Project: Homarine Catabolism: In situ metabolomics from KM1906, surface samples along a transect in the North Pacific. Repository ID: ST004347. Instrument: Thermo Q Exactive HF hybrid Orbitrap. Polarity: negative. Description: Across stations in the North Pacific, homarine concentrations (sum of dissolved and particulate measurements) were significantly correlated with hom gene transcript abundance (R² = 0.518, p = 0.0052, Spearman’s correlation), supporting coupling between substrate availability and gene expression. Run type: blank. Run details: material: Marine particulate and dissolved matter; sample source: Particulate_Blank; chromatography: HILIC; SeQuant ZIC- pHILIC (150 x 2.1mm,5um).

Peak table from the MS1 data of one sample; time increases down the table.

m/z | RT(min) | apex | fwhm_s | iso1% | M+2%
164.046 | 20.95 | 6.3e4 | 8 | - | -
143.070 | 20.95 | 5.7e4 | 16 | - | -
141.965 | 20.95 | 4.5e4 | 13 | - | -
283.630 | 20.97 | 5.5e4 | 33 | - | -
135.035 | 21.01 | 6.2e4 | 36 | - | -
211.912 | 21.03 | 2.4e5 | 24 | - | -
212.241 | 21.03 | 9.0e4 | 6 | - | -
92.966 | 21.03 | 4.1e4 | 9 | - | -
140.046 | 21.04 | 6.3e4 | 10 | - | -
96.056 | 21.04 | 5.2e4 | 9 | - | -
116.024 | 21.06 | 7.7e4 | 8 | - | -
172.007 | 21.06 | 5.9e4 | 26 | - | -
89.013 | 21.06 | 4.8e4 | 5 | - | -
61.001 | 21.07 | 1.5e5 | 14 | - | -
284.268 | 21.07 | 7.6e4 | 20 | - | -
113.035 | 21.07 | 5.2e4 | 6 | - | -
124.010 | 21.07 | 3.7e4 | 5 | - | -
100.039 | 21.09 | 6.2e4 | 17 | - | -
214.933 | 21.09 | 5.3e4 | 34 | - | -
103.039 | 21.09 | 5.1e4 | 9 | - | -
177.078 | 21.10 | 9.1e4 | 6 | - | -
135.055 | 21.10 | 6.8e4 | 7 | - | -
263.912 | 21.10 | 6.2e4 | 7 | - | -
173.083 | 21.10 | 5.4e4 | 17 | - | -
261.913 | 21.10 | 4.9e4 | 8 | - | -
61.017 | 21.12 | 2.7e5 | 8 | - | -
87.019 | 21.13 | 4.6e4 | 5 | - | -
215.068 | 21.15 | 5.1e4 | 8 | - | -
80.011 | 21.15 | 4.6e4 | 8 | - | -
117.928 | 21.18 | 6.1e4 | 33 | - | -
134.985 | 21.19 | 4.1e4 | 7 | - | -
123.961 | 21.19 | 3.6e4 | 7 | - | -
215.083 | 21.21 | 5.7e4 | 20 | - | -
212.235 | 21.22 | 1.7e5 | 15 | - | -
143.071 | 21.22 | 5.7e4 | 9 | - | -
123.901 | 21.22 | 5.1e4 | 15 | - | -
141.000 | 21.24 | 2.2e5 | 44 | - | -
94.931 | 21.24 | 3.6e4 | 9 | - | -
212.876 | 21.25 | 1.2e5 | 40 | - | -
164.939 | 21.27 | 9.6e4 | 20 | - | -
